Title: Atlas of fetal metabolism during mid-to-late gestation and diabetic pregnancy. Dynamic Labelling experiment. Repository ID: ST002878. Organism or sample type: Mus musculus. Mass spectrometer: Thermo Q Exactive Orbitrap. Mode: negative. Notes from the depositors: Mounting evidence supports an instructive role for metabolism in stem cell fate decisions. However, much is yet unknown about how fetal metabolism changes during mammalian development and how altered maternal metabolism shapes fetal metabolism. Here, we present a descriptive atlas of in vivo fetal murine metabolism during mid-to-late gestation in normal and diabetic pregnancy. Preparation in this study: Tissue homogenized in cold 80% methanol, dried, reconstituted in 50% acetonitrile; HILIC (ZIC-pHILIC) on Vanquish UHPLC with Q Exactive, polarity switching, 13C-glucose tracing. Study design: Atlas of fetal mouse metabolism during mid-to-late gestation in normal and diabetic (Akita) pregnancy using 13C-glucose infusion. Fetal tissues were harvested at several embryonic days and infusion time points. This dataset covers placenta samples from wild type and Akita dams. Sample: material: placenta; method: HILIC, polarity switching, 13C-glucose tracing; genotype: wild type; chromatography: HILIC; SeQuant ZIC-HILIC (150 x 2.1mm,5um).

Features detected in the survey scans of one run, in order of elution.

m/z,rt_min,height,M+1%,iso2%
160.961,8.00,2.3e4,-,-
195.905,8.00,1.3e4,-,-
282.038,8.05,1.3e5,-,-
672.018,8.05,9.5e4,-,-
243.048,8.05,7.8e4,-,-
427.041,8.05,6.8e4,-,-
839.090,8.05,6.0e4,-,-
377.084,8.05,4.8e4,-,-
123.901,8.05,4.8e4,-,-
466.122,8.05,3.3e4,-,-
151.519,8.05,3.0e4,-,-
588.073,8.05,2.8e4,-,-
250.144,8.05,2.0e4,-,-
187.096,8.05,2.0e4,-,-
138.055,8.05,1.5e4,-,-
791.055,8.11,1.1e5,-,-
635.120,8.11,1.1e5,-,-
221.066,8.11,9.2e4,-,-
395.010,8.11,9.1e4,-,-
251.003,8.11,7.2e4,-,-
323.047,8.11,4.8e4,-,-
122.023,8.11,3.9e4,-,-
166.013,8.11,2.7e4,-,-
337.077,8.11,2.7e4,-,-
97.028,8.11,2.3e4,-,-
302.515,8.11,1.9e4,-,-
168.057,8.11,1.3e4,-,-
769.073,8.16,1.5e5,21,-
241.959,8.16,1.4e5,-,-
202.071,8.16,1.2e5,-,-
260.088,8.16,1.2e5,-,-
198.052,8.16,1.1e5,-,-
267.957,8.16,1.0e5,-,-
396.113,8.16,7.2e4,-,-
201.051,8.16,5.7e4,-,-
404.960,8.16,3.7e4,-,-
276.083,8.16,2.3e4,-,-
331.071,8.16,2.2e4,-,-
747.266,8.16,1.9e4,-,-
133.051,8.16,1.7e4,-,-
